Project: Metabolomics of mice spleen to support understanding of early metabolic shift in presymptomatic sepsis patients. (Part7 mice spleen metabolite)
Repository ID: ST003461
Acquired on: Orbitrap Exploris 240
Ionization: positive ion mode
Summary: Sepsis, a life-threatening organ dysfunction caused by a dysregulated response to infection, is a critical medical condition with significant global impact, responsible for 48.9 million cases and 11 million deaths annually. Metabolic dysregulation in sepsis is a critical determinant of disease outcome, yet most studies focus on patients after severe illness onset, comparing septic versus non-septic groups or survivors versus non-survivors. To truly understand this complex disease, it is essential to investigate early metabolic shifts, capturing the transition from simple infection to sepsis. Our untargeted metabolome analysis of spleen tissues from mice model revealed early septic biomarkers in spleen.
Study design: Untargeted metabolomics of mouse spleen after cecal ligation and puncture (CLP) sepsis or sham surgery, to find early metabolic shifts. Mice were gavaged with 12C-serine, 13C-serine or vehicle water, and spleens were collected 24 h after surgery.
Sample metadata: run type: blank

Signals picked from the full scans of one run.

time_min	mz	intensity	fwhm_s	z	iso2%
12.96	431.777	5.3e4	8	-	-
12.97	470.812	7.0e4	4	-	-
12.97	135.117	6.7e4	7	-	-
12.97	804.489	6.6e4	11	-	-
12.98	183.138	8.5e4	92	-	-
12.98	700.261	7.1e4	7	-	-
12.98	471.796	6.9e4	3	-	-
12.99	257.248	7.7e4	7	-	-
12.99	190.988	7.0e4	13	-	-
12.99	614.484	6.8e4	7	-	-
12.99	123.055	6.6e4	18	-	-
12.99	85.101	6.4e4	13	-	-
12.99	245.051	5.9e4	6	-	-
13.00	628.500	2.1e5	6	1	-
13.00	472.781	7.4e4	22	-	-
13.00	287.149	7.2e4	56	-	-
13.00	213.185	7.1e4	11	-	-
13.00	573.359	6.1e4	5	-	-
13.01	595.371	8.3e4	10	-	-
13.01	624.236	7.4e4	41	-	-
13.01	481.890	7.3e4	12	-	-
13.01	103.075	6.4e4	7	-	-
13.02	683.543	1.3e5	5	-	-
13.02	388.323	9.1e4	3	-	-
13.02	379.263	9.0e4	6	-	-
13.02	600.698	8.9e4	11	-	-
13.02	197.154	8.6e4	124	-	-
13.02	97.101	7.8e4	9	-	-
13.02	343.296	6.5e4	4	-	-
13.02	287.269	6.3e4	10	-	-
13.02	267.268	5.8e4	6	-	-
13.03	362.327	1.9e5	7	-	-
13.03	374.307	1.5e5	6	-	-
13.03	517.778	8.8e4	98	-	-
13.03	230.183	7.5e4	12	-	-
13.03	187.096	7.2e4	11	-	-
13.03	397.272	7.1e4	6	-	-
13.03	393.278	6.7e4	3	-	-
13.03	391.342	6.3e4	3	-	-
13.04	239.237	1.8e5	7	-	-
